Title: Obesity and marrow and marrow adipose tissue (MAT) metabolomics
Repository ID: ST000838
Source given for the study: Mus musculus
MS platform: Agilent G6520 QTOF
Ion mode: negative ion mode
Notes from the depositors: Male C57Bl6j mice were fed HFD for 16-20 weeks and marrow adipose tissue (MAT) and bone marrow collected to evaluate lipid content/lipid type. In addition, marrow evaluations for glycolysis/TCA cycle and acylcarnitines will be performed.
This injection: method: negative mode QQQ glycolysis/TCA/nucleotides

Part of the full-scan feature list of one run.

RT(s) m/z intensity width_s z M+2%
501 762.867 4.8e3 8 - -
501 632.933 3.8e3 25 - -
501 898.774 2.4e3 13 - -
501 778.891 2.4e3 14 - -
501 934.735 2.1e3 24 - -
501 1058.674 2.0e3 10 - -
501 910.758 2.0e3 8 - -
501 753.833 1.8e3 23 - -
501 528.909 1.8e3 13 - -
502 710.825 3.3e3 20 - -
502 1012.699 2.6e3 25 - -
502 884.831 2.3e3 6 - -
502 1094.673 2.2e3 25 - -
502 694.810 2.1e3 8 - -
502 1120.657 2.0e3 13 - -
502 852.788 1.9e3 7 - -
502 642.879 1.9e3 17 - -
502 970.716 1.8e3 8 - -
502 1142.647 1.8e3 26 - -
502 1164.618 1.8e3 22 - -
502 760.843 1.8e3 20 - -
502 992.724 1.7e3 13 - -
502 957.756 1.6e3 17 - -
503 1046.672 2.9e3 38 - -
503 776.789 2.9e3 53 - -
503 940.744 2.2e3 10 - -
503 682.859 2.1e3 10 - -
503 1042.686 1.9e3 7 - -
503 1032.698 1.8e3 6 - -
503 1054.665 1.7e3 18 1 -
503 1119.645 1.7e3 11 - -
504 752.821 3.8e3 36 - -
504 930.706 3.2e3 38 - -
504 802.891 3.0e3 22 - -
504 840.774 2.8e3 55 - -
504 682.849 2.3e3 18 - -
504 722.837 2.2e3 40 - -
504 1016.722 2.1e3 5 - -
504 806.801 2.0e3 14 - -
504 1000.694 1.9e3 17 - -
504 982.687 1.9e3 13 - -
504 758.791 1.9e3 16 - -
504 1182.612 1.7e3 18 - -
505 1128.675 2.5e3 44 - -
505 952.734 1.9e3 11 - -
505 1034.704 1.8e3 32 - -
505 1059.682 1.7e3 15 - -
505 924.746 1.7e3 14 - -
505 634.906 1.7e3 33 - -
506 966.737 2.2e3 5 - -
506 864.748 2.2e3 13 - -
506 1110.669 2.1e3 23 - -
506 852.774 2.1e3 9 - -
506 846.798 2.0e3 30 - -
506 1144.624 1.9e3 12 - -
506 774.841 1.8e3 22 - -
506 777.830 1.8e3 10 - -
506 870.771 1.8e3 12 - -
506 917.748 1.7e3 15 - -
506 486.972 1.7e3 60 - -
506 1177.625 1.7e3 6 - -
506 1190.609 1.6e3 15 - -
507 746.827 2.0e3 21 - -
507 1078.668 1.9e3 11 - -
507 984.696 1.7e3 14 - -
507 1062.696 1.7e3 7 - -
507 1168.634 1.6e3 4 - -
508 329.988 3.5e3 146 - -
508 1070.685 2.6e3 45 - -
508 528.901 2.0e3 12 - -
508 1178.610 2.0e3 27 - -
508 1192.618 2.0e3 21 - -
508 804.815 1.8e3 6 - -
508 986.738 1.8e3 19 - -
508 1194.615 1.8e3 24 - -
508 996.693 1.6e3 6 - -
509 946.726 2.3e3 25 - -
509 1012.682 2.3e3 19 1 -
509 918.747 2.2e3 25 - -
509 615.946 2.0e3 10 - -
509 754.847 2.0e3 8 - -
509 1162.638 1.9e3 8 - -
509 1188.611 1.9e3 18 - -
509 1040.705 1.8e3 22 - -
509 1006.714 1.8e3 17 - -
509 1100.657 1.7e3 17 1 -
509 830.796 1.7e3 9 - -
509 812.793 1.6e3 8 - -
509 760.858 1.6e3 10 - -
509 827.833 1.6e3 20 - -
510 1028.686 2.4e3 18 1 -
510 647.884 2.3e3 32 - -
510 734.818 2.2e3 10 - -
510 982.705 2.2e3 24 - -
510 664.853 1.8e3 22 - -
510 694.824 1.7e3 6 - -
510 1098.658 1.7e3 9 - -
510 1096.680 1.6e3 6 - -
511 599.937 2.6e3 12 - -
511 663.896 2.3e3 11 - -
511 620.844 2.1e3 44 - -
511 818.811 2.1e3 11 - -
511 1082.653 2.0e3 36 1 -
511 1086.667 2.0e3 24 - -
511 671.871 2.0e3 13 - -
511 714.902 1.9e3 12 - -
511 910.767 1.9e3 16 - -
511 1177.610 1.8e3 13 - -
511 227.202 1.8e3 10 - -
511 900.760 1.7e3 16 - -
511 1180.618 1.6e3 23 - -
512 816.776 2.8e3 23 - -
512 552.935 2.6e3 11 - -
512 610.894 2.5e3 10 - -
512 1128.658 2.2e3 15 - -
512 659.878 2.1e3 8 - -
512 721.887 2.0e3 15 - -
512 860.763 2.0e3 10 - -
512 990.757 1.9e3 8 - -
512 1056.740 1.8e3 10 - -
512 733.861 1.8e3 32 - -
512 1142.628 1.6e3 10 - -
512 1160.640 1.6e3 7 - -
513 826.889 4.2e3 11 - -
513 844.856 3.1e3 15 - -
513 672.913 3.1e3 26 - -
513 286.899 2.5e3 47 - -
513 916.775 2.3e3 12 - -
513 844.958 2.3e3 15 - -
513 960.712 1.8e3 22 - -
513 618.885 1.7e3 11 - -
513 986.718 1.6e3 9 - -
514 738.887 3.4e3 31 - -
514 859.771 1.7e3 8 - -
515 898.767 2.4e3 21 - -
515 1152.630 2.3e3 8 - -
515 1130.647 2.1e3 14 - -
515 950.807 2.0e3 12 - -
515 652.836 1.9e3 9 - -
515 714.848 1.9e3 12 - -
515 736.857 1.8e3 10 - -
515 119.031 1.8e3 7 - -
515 546.839 1.8e3 8 - -
515 977.717 1.7e3 14 - -
515 668.879 1.6e3 9 - -
516 576.906 3.0e3 10 - -
516 958.735 2.1e3 14 - -
516 910.749 2.1e3 13 - -
516 1052.683 2.0e3 7 - -
516 904.773 1.8e3 20 - -
516 1066.657 1.7e3 17 - -
516 705.872 1.7e3 16 - -
516 1156.597 1.7e3 10 - -
516 1090.637 1.6e3 27 - -
516 948.714 1.6e3 14 - -
516 1170.620 1.6e3 15 - -
517 820.865 2.3e3 8 - -
517 1036.661 2.2e3 24 - -
517 1102.651 1.9e3 26 - -
517 282.976 1.9e3 46 - -
517 1080.686 1.9e3 17 - -
517 1172.612 1.7e3 17 - -
517 253.218 1.6e3 15 - -
517 928.743 1.6e3 18 - -
517 1136.624 1.6e3 14 - -
517 1071.673 1.6e3 26 - -
518 826.880 3.8e3 23 - -
518 1028.673 2.5e3 16 - -
518 974.786 2.3e3 15 - -
518 624.847 2.0e3 11 - -
518 1124.623 1.7e3 14 - -
518 1160.619 1.7e3 10 - -
518 1180.593 1.7e3 5 - -
518 1096.642 1.6e3 6 - -
518 676.859 1.6e3 12 - -
518 721.871 1.6e3 7 - -
519 616.875 2.3e3 28 - -
519 970.701 2.2e3 11 - -
519 600.860 2.1e3 13 - -
519 932.788 2.1e3 13 - -
519 1064.669 2.0e3 38 - -
519 990.725 1.9e3 8 - -
519 698.854 1.9e3 11 - -
519 763.845 1.8e3 6 - -
519 978.704 1.7e3 7 - -
519 729.857 1.7e3 7 - -
519 714.951 1.7e3 12 - -
519 812.775 1.7e3 9 - -
519 528.906 1.6e3 5 - -
519 1126.618 1.6e3 7 - -
519 1018.688 1.6e3 9 - -
520 828.793 2.3e3 12 - -
520 678.868 2.1e3 22 - -
520 922.734 2.1e3 18 - -
520 918.731 2.1e3 10 - -
520 778.987 2.0e3 33 - -
520 994.706 1.9e3 13 - -
520 552.867 1.8e3 7 - -
520 852.764 1.7e3 6 - -
520 566.974 1.7e3 62 - -
